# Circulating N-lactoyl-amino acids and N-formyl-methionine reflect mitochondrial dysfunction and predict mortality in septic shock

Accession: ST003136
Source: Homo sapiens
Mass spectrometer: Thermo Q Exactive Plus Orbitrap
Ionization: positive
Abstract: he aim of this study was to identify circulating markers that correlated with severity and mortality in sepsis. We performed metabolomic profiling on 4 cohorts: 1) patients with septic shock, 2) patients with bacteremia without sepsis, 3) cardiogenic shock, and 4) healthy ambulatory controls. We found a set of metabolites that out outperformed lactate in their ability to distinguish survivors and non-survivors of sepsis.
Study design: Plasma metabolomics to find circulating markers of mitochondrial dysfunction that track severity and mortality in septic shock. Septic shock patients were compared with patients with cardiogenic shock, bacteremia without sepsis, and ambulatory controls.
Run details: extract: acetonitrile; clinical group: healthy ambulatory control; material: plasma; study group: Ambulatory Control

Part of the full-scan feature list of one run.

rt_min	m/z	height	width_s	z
4.15	174.112	6.1e4	25	-
4.15	289.071	5.2e4	36	-
4.17	495.241	4.7e5	6	1
4.17	539.267	4.6e5	5	-
4.17	149.019	4.1e5	6	-
4.17	226.024	1.9e5	7	-
4.17	473.260	1.5e5	5	-
4.17	228.027	1.4e5	8	-
4.17	299.091	1.4e5	5	-
4.17	511.215	1.3e5	6	-
4.17	257.155	1.3e5	7	-
4.17	555.241	1.2e5	6	-
4.17	342.122	1.1e5	3	-
4.17	152.032	1.0e5	5	-
4.17	175.119	1.0e5	14	-
4.17	178.053	7.1e4	5	-
4.17	88.039	6.3e4	5	-
4.17	378.240	5.6e4	16	-
4.17	334.137	5.3e4	9	-
4.17	170.092	4.6e4	25	-
4.19	268.009	2.6e5	9	-
4.19	124.087	1.9e5	82	-
4.19	135.003	1.6e5	10	-
4.19	252.159	1.6e5	6	-
4.19	226.082	1.5e5	7	-
4.19	429.233	1.5e5	6	-
4.19	256.097	1.1e5	6	-
4.19	154.061	9.7e4	6	-
4.19	325.968	9.5e4	9	-
4.19	270.006	9.0e4	6	-
4.19	233.151	7.6e4	8	-
4.19	395.196	6.7e4	17	-
4.19	189.179	4.5e4	25	-
4.21	246.108	4.9e5	6	-
4.21	451.215	4.6e5	7	1
4.21	221.096	2.3e5	5	-
4.21	549.190	2.3e5	6	-
4.21	337.142	2.1e5	15	-
4.21	223.021	1.5e5	7	-
4.21	430.161	1.5e5	33	-
4.21	326.146	1.4e5	7	-
4.21	138.013	1.4e5	7	-
4.21	467.189	1.3e5	6	-
4.21	203.139	1.0e5	6	-
4.21	287.160	9.8e4	10	-
4.21	254.136	5.6e4	5	-
4.21	101.035	4.3e4	28	-
4.23	407.189	9.0e5	5	1
4.23	115.087	4.9e5	5	-
4.23	385.207	2.8e5	6	-
4.23	173.129	2.3e5	9	-
4.23	423.162	2.2e5	5	-
4.23	363.127	1.7e5	5	-
4.23	408.180	1.1e5	14	-
4.23	340.103	1.1e5	5	-
4.23	351.158	9.8e4	6	-
4.23	131.278	9.0e4	6	-
4.23	786.599	7.4e4	13	1
4.23	89.035	7.3e4	25	-
4.23	182.081	6.9e4	6	-
4.23	217.118	6.7e4	5	-
4.23	75.031	6.5e4	6	-
4.23	305.186	5.8e4	15	-
4.23	89.060	4.4e4	12	-
4.25	363.162	1.1e6	5	1
4.25	146.118	6.8e5	18	-
4.25	341.181	5.9e5	5	-
4.25	234.024	2.6e5	6	-
4.25	329.142	2.0e5	6	-
4.25	379.136	1.9e5	5	-
4.25	188.092	1.3e5	7	-
4.25	217.068	1.0e5	12	-
4.25	153.090	8.8e4	10	-
4.25	291.983	8.5e4	5	-
4.25	192.040	8.0e4	6	-
4.25	236.021	7.7e4	6	-
4.25	248.043	5.3e4	6	-
4.25	362.085	5.2e4	5	-
4.25	146.980	4.9e4	26	-
4.27	257.074	6.5e5	7	1
4.27	273.048	2.1e5	6	-
4.27	404.191	2.0e5	5	-
4.27	335.110	1.3e5	5	-
4.27	355.207	1.2e5	5	-
4.27	204.123	9.7e4	8	-
4.27	366.187	9.1e4	5	-
4.27	261.078	7.1e4	13	-
4.27	173.092	6.7e4	11	-
4.27	103.050	5.5e4	24	-
4.27	448.196	5.1e4	5	-
4.27	266.106	4.8e4	14	-
4.27	150.077	4.2e4	6	-
4.27	138.066	4.2e4	19	-
4.27	172.152	3.9e4	16	-
4.29	176.029	5.4e5	6	-
4.29	132.066	1.5e5	7	-
4.29	181.046	1.4e5	5	-
4.29	145.050	1.1e5	7	-
4.29	127.039	9.2e4	7	-
4.29	97.076	8.7e4	22	-
4.29	137.082	6.8e4	6	-
4.29	224.064	6.1e4	6	-
4.29	93.065	5.4e4	10	-
4.31	607.195	1.0e6	6	1
4.31	239.112	5.2e5	7	1
4.31	297.166	4.7e5	7	-
4.31	256.139	4.6e5	7	1
4.31	163.060	2.9e5	7	-
4.31	187.058	2.7e5	7	-
4.31	580.185	2.6e5	7	1
4.31	230.139	2.0e5	10	-
4.31	97.028	1.8e5	7	-
4.31	284.170	1.7e5	8	-
4.31	319.053	1.2e5	5	-
4.31	90.055	9.9e4	11	-
4.31	150.037	7.4e4	6	-
4.31	91.039	5.5e4	5	-
4.33	289.041	5.5e5	7	1
4.33	283.033	4.4e5	7	-
4.33	311.181	4.3e5	4	-
4.33	137.069	4.2e5	11	-
4.33	245.077	3.4e5	5	-
4.33	298.186	3.2e5	4	-
4.33	235.118	2.5e5	5	-
4.33	263.139	2.3e5	6	-
4.33	291.084	2.0e5	4	-
4.33	207.123	1.9e5	4	-
4.33	454.243	1.8e5	7	1
4.33	192.102	1.4e5	6	-
4.33	599.167	1.3e5	6	1
4.33	117.114	1.1e5	15	-
4.33	384.223	1.1e5	7	-
4.33	200.997	1.0e5	21	-
4.33	178.032	8.9e4	6	-
4.33	133.086	7.1e4	6	-
4.33	209.056	6.8e4	5	-
4.33	305.014	6.6e4	5	-
4.33	365.068	6.3e4	7	-
4.33	371.032	6.0e4	6	-
4.33	189.123	5.8e4	6	-
4.33	286.115	4.0e4	7	-
4.33	618.385	4.0e4	6	-
4.33	404.958	3.9e4	5	-
4.33	155.045	3.9e4	5	-
4.35	344.137	9.9e5	7	1
4.35	142.086	7.3e5	6	1
4.35	134.118	3.7e5	11	-
4.35	188.176	3.1e5	35	-
4.35	473.064	2.1e5	6	-
4.35	495.045	1.3e5	6	-
4.35	103.039	1.2e5	17	-
4.35	327.111	1.1e5	7	-
4.35	558.291	1.0e5	11	1
4.35	111.117	9.8e4	8	-
4.35	160.043	8.9e4	6	-
4.35	162.021	8.1e4	10	-
4.35	97.040	6.0e4	97	-
4.35	136.062	4.4e4	17	-
4.35	347.221	3.9e4	10	-
4.37	258.074	4.3e5	5	-
4.37	371.075	2.8e5	9	-
4.37	349.093	2.7e5	7	1
4.37	309.100	2.0e5	7	-
4.37	264.082	1.4e5	4	-
4.37	215.064	1.2e5	7	-
4.37	286.107	8.2e4	5	-
4.37	304.161	7.8e4	6	-
4.37	290.161	6.0e4	11	-
4.37	344.912	5.4e4	7	-
4.37	387.049	4.5e4	5	-
4.39	226.128	8.4e5	5	-
4.39	163.096	5.1e5	5	-
4.39	254.160	4.2e5	5	-
4.39	228.994	2.8e5	9	-
4.39	191.091	2.5e5	5	-
4.39	413.018	2.4e5	7	-
4.39	182.079	1.8e5	6	-
4.39	268.090	1.6e5	7	-
4.39	434.999	1.3e5	5	-
4.39	393.056	1.0e5	11	-
4.39	247.058	9.9e4	4	-
4.39	272.149	8.9e4	5	-
4.39	87.044	8.6e4	6	-
4.39	381.106	8.2e4	7	-
4.39	563.246	6.7e4	13	-
4.39	284.064	5.4e4	7	-
4.39	397.079	5.4e4	5	-
4.39	244.968	4.7e4	9	-
4.39	492.958	4.3e4	6	-
4.39	87.055	4.2e4	28	-
4.41	100.076	1.1e6	5	-
4.41	221.092	6.1e5	6	-
4.41	160.097	4.9e5	6	-
4.41	72.081	3.0e5	10	-
4.41	340.196	2.5e5	5	-
4.41	243.074	2.1e5	6	-
4.41	274.165	1.6e5	6	-
4.41	480.187	1.6e5	9	-
4.41	144.066	1.2e5	6	-
4.41	140.037	1.2e5	6	-
